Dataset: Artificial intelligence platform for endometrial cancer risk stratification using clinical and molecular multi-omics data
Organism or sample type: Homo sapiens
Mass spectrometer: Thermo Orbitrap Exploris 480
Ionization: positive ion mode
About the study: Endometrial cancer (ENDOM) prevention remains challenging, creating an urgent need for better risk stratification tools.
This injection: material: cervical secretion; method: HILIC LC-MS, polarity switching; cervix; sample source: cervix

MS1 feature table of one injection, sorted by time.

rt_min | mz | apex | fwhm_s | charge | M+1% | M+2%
0.19 | 114.066 | 4.5e5 | 8 | - | - | -
0.20 | 99.055 | 6.8e5 | 18 | - | - | -
0.21 | 83.060 | 4.9e5 | 7 | - | - | -
0.32 | 114.066 | 4.2e5 | 11 | - | - | -
0.33 | 83.060 | 4.9e5 | 9 | - | - | -
0.34 | 668.074 | 1.5e6 | 3 | 1 | 47 | 14
0.36 | 666.057 | 8.2e5 | 3 | 1 | 53 | -
0.37 | 429.373 | 9.1e5 | 3 | 1 | 45 | -
0.37 | 441.209 | 5.5e5 | 3 | 1 | 25 | -
0.37 | 112.896 | 4.1e5 | 5 | - | - | -
0.38 | 437.116 | 1.4e6 | 3 | 1 | 21 | -
0.38 | 694.137 | 1.2e6 | 3 | 1 | 47 | -
0.38 | 436.109 | 9.1e5 | 3 | - | - | -
0.38 | 639.156 | 7.0e5 | 4 | 1 | 45 | -
0.38 | 686.193 | 5.4e5 | 4 | 1 | 50 | 18
0.38 | 491.292 | 3.6e5 | 3 | 1 | 34 | -
0.38 | 483.179 | 3.2e5 | 3 | - | - | -
0.38 | 629.172 | 2.8e5 | 3 | - | - | -
0.39 | 520.433 | 2.4e6 | 3 | 1 | 30 | -
0.39 | 548.428 | 1.7e6 | 3 | 1 | 33 | -
0.39 | 646.395 | 8.2e5 | 3 | 1 | 36 | -
0.39 | 538.444 | 5.4e5 | 3 | - | - | -
0.39 | 371.126 | 4.6e5 | 2 | - | - | -
0.39 | 613.153 | 4.1e5 | 4 | 1 | 62 | -
0.39 | 355.153 | 3.8e5 | 5 | - | - | -
0.39 | 383.184 | 3.5e5 | 3 | - | - | -
0.39 | 253.214 | 3.4e5 | 2 | - | - | -
0.39 | 445.223 | 3.0e5 | 3 | - | - | -
0.39 | 399.158 | 2.9e5 | 3 | - | - | -
0.39 | 467.205 | 2.4e5 | 3 | - | - | -
0.39 | 461.197 | 2.3e5 | 2 | - | - | -
0.39 | 468.298 | 2.3e5 | 3 | - | - | -
0.40 | 251.047 | 3.4e6 | 3 | 1 | 13 | -
0.40 | 297.240 | 3.2e6 | 3 | 1 | 17 | -
0.40 | 548.386 | 2.4e6 | 3 | - | - | -
0.40 | 307.109 | 1.9e6 | 3 | - | - | -
0.40 | 325.271 | 1.6e6 | 3 | 1 | 18 | -
0.40 | 492.323 | 1.6e6 | 3 | 1 | 25 | -
0.40 | 399.178 | 1.5e6 | 5 | 1 | 18 | -
0.40 | 377.196 | 1.1e6 | 4 | 1 | 16 | -
0.40 | 320.316 | 8.4e5 | 3 | - | - | -
0.40 | 443.184 | 7.7e5 | 4 | 1 | 22 | -
0.40 | 313.214 | 7.7e5 | 3 | 1 | 17 | -
0.40 | 369.351 | 6.7e5 | 3 | 1 | 29 | -
0.40 | 427.210 | 6.5e5 | 4 | 1 | 25 | -
0.40 | 497.278 | 5.4e5 | 3 | - | - | -
0.40 | 405.228 | 5.3e5 | 3 | - | - | -
0.40 | 445.330 | 5.2e5 | 3 | - | - | -
0.40 | 348.347 | 4.4e5 | 3 | - | - | -
0.40 | 420.404 | 4.2e5 | 3 | - | - | -
0.40 | 322.176 | 4.1e5 | 3 | - | - | -
0.40 | 513.253 | 4.0e5 | 3 | - | - | -
0.40 | 422.255 | 4.0e5 | 3 | - | - | -
0.40 | 400.273 | 3.3e5 | 3 | - | - | -
0.40 | 472.330 | 3.2e5 | 3 | - | - | -
0.40 | 217.017 | 3.2e5 | 2 | - | - | -
0.40 | 547.303 | 3.2e5 | 3 | - | - | -
0.40 | 107.070 | 3.1e5 | 3 | - | - | -
0.40 | 545.419 | 2.9e5 | 3 | - | - | -
0.40 | 450.286 | 2.8e5 | 2 | - | - | -
0.40 | 459.158 | 2.4e5 | 4 | - | - | -
0.41 | 392.373 | 3.3e6 | 3 | 1 | 24 | -
0.41 | 341.266 | 3.3e6 | 3 | 1 | 23 | -
0.41 | 369.297 | 2.5e6 | 3 | 1 | 18 | -
0.41 | 421.223 | 2.5e6 | 3 | 1 | 20 | -
0.41 | 449.254 | 1.8e6 | 3 | 1 | 26 | -
0.41 | 415.152 | 1.6e6 | 5 | 1 | 19 | -
0.41 | 444.298 | 1.2e6 | 3 | - | - | -
0.41 | 385.271 | 1.2e6 | 3 | - | - | -
0.41 | 151.096 | 1.1e6 | 3 | - | - | -
0.41 | 275.258 | 6.5e5 | 3 | - | - | -
0.41 | 89.060 | 5.2e5 | 4 | - | - | -
0.41 | 437.197 | 5.1e5 | 3 | - | - | -
0.41 | 517.388 | 5.0e5 | 3 | - | - | -
0.41 | 355.215 | 4.0e5 | 3 | - | - | -
0.41 | 471.236 | 3.6e5 | 4 | - | - | -
0.41 | 303.289 | 3.1e5 | 3 | - | - | -
0.41 | 333.299 | 3.1e5 | 4 | - | - | -
0.41 | 489.356 | 3.0e5 | 3 | - | - | -
0.41 | 465.228 | 2.8e5 | 3 | - | - | -
0.42 | 488.325 | 3.2e6 | 3 | - | - | -
0.42 | 319.109 | 3.0e6 | 3 | 1 | 16 | -
0.42 | 336.310 | 2.8e6 | 3 | 1 | 20 | -
0.42 | 263.047 | 2.4e6 | 3 | 1 | 14 | -
0.42 | 357.240 | 1.6e6 | 3 | 1 | 20 | -
0.42 | 416.267 | 1.0e6 | 3 | - | - | -
0.42 | 509.279 | 9.6e5 | 3 | - | - | -
0.42 | 429.297 | 9.5e5 | 3 | 1 | 29 | -
0.42 | 493.280 | 7.9e5 | 3 | - | - | -
0.42 | 459.178 | 7.6e5 | 3 | - | - | -
0.42 | 464.430 | 7.6e5 | 3 | 1 | 33 | -
0.42 | 443.204 | 5.9e5 | 3 | - | - | -
0.42 | 516.356 | 5.9e5 | 3 | - | - | -
0.42 | 401.152 | 4.5e5 | 3 | 1 | 24 | -
0.42 | 416.198 | 4.3e5 | 3 | - | - | -
0.42 | 133.086 | 3.9e5 | 4 | - | - | -
0.42 | 509.254 | 3.8e5 | 3 | - | - | -
0.42 | 377.326 | 3.3e5 | 3 | - | - | -
0.42 | 165.070 | 3.0e5 | 3 | - | - | -
0.42 | 589.446 | 2.3e5 | 3 | - | - | -
